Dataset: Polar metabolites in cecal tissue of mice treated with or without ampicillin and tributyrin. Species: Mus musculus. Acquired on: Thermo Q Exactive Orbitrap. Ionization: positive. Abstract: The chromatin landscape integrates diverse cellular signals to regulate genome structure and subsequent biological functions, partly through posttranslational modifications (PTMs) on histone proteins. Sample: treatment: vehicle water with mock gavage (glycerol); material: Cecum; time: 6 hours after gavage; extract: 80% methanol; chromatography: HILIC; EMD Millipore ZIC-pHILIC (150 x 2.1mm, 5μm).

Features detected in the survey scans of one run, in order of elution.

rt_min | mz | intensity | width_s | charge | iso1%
2.26 | 852.682 | 3.9e5 | 12 | - | -
2.26 | 776.607 | 2.8e5 | 7 | - | -
2.28 | 294.243 | 6.0e4 | 19 | - | -
2.29 | 868.677 | 4.5e5 | 14 | - | -
2.29 | 578.374 | 4.2e5 | 14 | - | -
2.29 | 622.400 | 3.8e5 | 11 | - | -
2.29 | 764.596 | 3.6e5 | 7 | - | -
2.31 | 316.212 | 1.7e5 | 16 | - | -
2.31 | 234.185 | 1.3e5 | 20 | - | -
2.31 | 418.280 | 5.1e4 | 14 | - | -
2.31 | 409.257 | 5.1e4 | 12 | - | -
2.31 | 297.262 | 5.1e4 | 18 | - | -
2.31 | 314.269 | 4.0e4 | 18 | - | -
2.31 | 425.230 | 3.8e4 | 11 | - | -
2.31 | 295.191 | 3.8e4 | 27 | - | -
2.32 | 738.541 | 3.8e5 | 21 | - | -
2.32 | 727.546 | 2.9e5 | 12 | - | -
2.34 | 239.128 | 4.2e5 | 14 | 1 | 13
2.34 | 163.075 | 2.7e5 | 25 | 1 | 12
2.34 | 191.164 | 1.2e5 | 18 | - | -
2.34 | 280.263 | 1.0e5 | 21 | - | -
2.34 | 280.175 | 9.7e4 | 16 | - | -
2.34 | 158.154 | 8.8e4 | 18 | - | -
2.34 | 263.149 | 7.7e4 | 12 | - | -
2.34 | 257.057 | 7.5e4 | 13 | - | -
2.34 | 288.253 | 7.0e4 | 12 | - | -
2.34 | 207.159 | 6.0e4 | 16 | - | -
2.34 | 243.183 | 5.8e4 | 16 | - | -
2.34 | 274.165 | 5.7e4 | 16 | - | -
2.34 | 228.171 | 5.2e4 | 14 | - | -
2.34 | 309.227 | 4.2e4 | 14 | - | -
2.34 | 779.541 | 4.6e5 | 18 | - | -
2.34 | 801.582 | 4.1e5 | 23 | - | -
2.34 | 748.612 | 3.5e5 | 21 | - | -
2.37 | 113.060 | 2.2e5 | 14 | - | -
2.37 | 274.084 | 2.0e5 | 13 | - | -
2.37 | 219.123 | 1.5e5 | 11 | - | -
2.37 | 271.227 | 1.2e5 | 12 | 1 | 22
2.37 | 236.149 | 1.2e5 | 11 | - | -
2.37 | 299.162 | 8.4e4 | 11 | - | -
2.37 | 307.248 | 5.7e4 | 13 | - | -
2.37 | 71.049 | 5.5e4 | 20 | - | -
2.37 | 320.207 | 3.9e4 | 13 | - | -
2.37 | 702.541 | 4.7e5 | 18 | - | -
2.37 | 828.682 | 4.1e5 | 25 | 1 | 84
2.37 | 803.598 | 3.6e5 | 22 | - | -
2.37 | 720.586 | 3.0e5 | 22 | - | -
2.37 | 854.624 | 2.8e5 | 20 | - | -
2.37 | 773.553 | 2.5e5 | 16 | - | -
2.40 | 163.133 | 3.4e5 | 13 | 1 | 9
2.40 | 358.244 | 2.2e5 | 14 | 1 | 18
2.40 | 251.185 | 2.0e5 | 13 | - | -
2.40 | 402.270 | 2.0e5 | 14 | 1 | 20
2.40 | 215.175 | 7.7e4 | 14 | - | -
2.40 | 267.159 | 7.7e4 | 29 | - | -
2.40 | 242.211 | 6.8e4 | 27 | - | -
2.40 | 198.160 | 5.1e4 | 13 | - | -
2.40 | 214.156 | 4.5e4 | 9 | - | -
2.40 | 180.159 | 4.2e4 | 11 | - | -
2.40 | 704.522 | 5.9e5 | 14 | - | -
2.40 | 729.561 | 5.4e5 | 12 | - | -
2.40 | 688.580 | 4.7e5 | 23 | - | -
2.40 | 714.506 | 4.3e5 | 16 | 1 | 56
2.40 | 716.556 | 3.0e5 | 18 | - | -
2.43 | 211.096 | 2.3e5 | 11 | - | -
2.43 | 314.217 | 2.1e5 | 13 | - | -
2.43 | 149.060 | 1.7e5 | 13 | - | -
2.43 | 121.101 | 8.5e4 | 43 | - | -
2.43 | 379.249 | 8.1e4 | 16 | - | -
2.43 | 191.128 | 8.1e4 | 13 | - | -
2.43 | 284.207 | 5.2e4 | 16 | - | -
2.43 | 253.180 | 5.1e4 | 32 | - | -
2.43 | 129.091 | 5.0e4 | 23 | - | -
2.43 | 105.033 | 4.9e4 | 16 | - | -
2.43 | 262.165 | 4.7e4 | 36 | - | -
2.43 | 251.164 | 4.7e4 | 41 | - | -
2.43 | 383.243 | 4.5e4 | 18 | - | -
2.43 | 423.275 | 4.4e4 | 14 | - | -
2.43 | 113.096 | 3.8e4 | 31 | - | -
2.43 | 346.222 | 3.6e4 | 13 | - | -
2.43 | 755.576 | 5.9e5 | 27 | - | -
2.43 | 728.522 | 2.5e5 | 16 | - | -
2.46 | 195.138 | 2.6e5 | 14 | 1 | 15
2.46 | 123.080 | 2.5e5 | 20 | - | -
2.46 | 214.180 | 1.9e5 | 14 | 1 | 17
2.46 | 213.149 | 1.7e5 | 14 | - | -
2.46 | 179.143 | 1.3e5 | 23 | - | -
2.46 | 220.133 | 1.2e5 | 13 | - | -
2.46 | 101.060 | 1.2e5 | 23 | - | -
2.46 | 201.160 | 1.2e5 | 16 | - | -
2.46 | 141.091 | 1.1e5 | 31 | - | -
2.46 | 211.133 | 8.8e4 | 32 | - | -
2.46 | 99.044 | 8.6e4 | 37 | - | -
2.46 | 270.191 | 8.6e4 | 22 | - | -
2.46 | 335.221 | 7.3e4 | 20 | - | -
2.46 | 99.080 | 6.8e4 | 41 | - | -
2.46 | 215.128 | 6.5e4 | 25 | - | -
2.46 | 73.065 | 6.4e4 | 22 | - | -
2.46 | 184.145 | 6.0e4 | 9 | - | -
2.46 | 179.128 | 5.6e4 | 9 | - | -
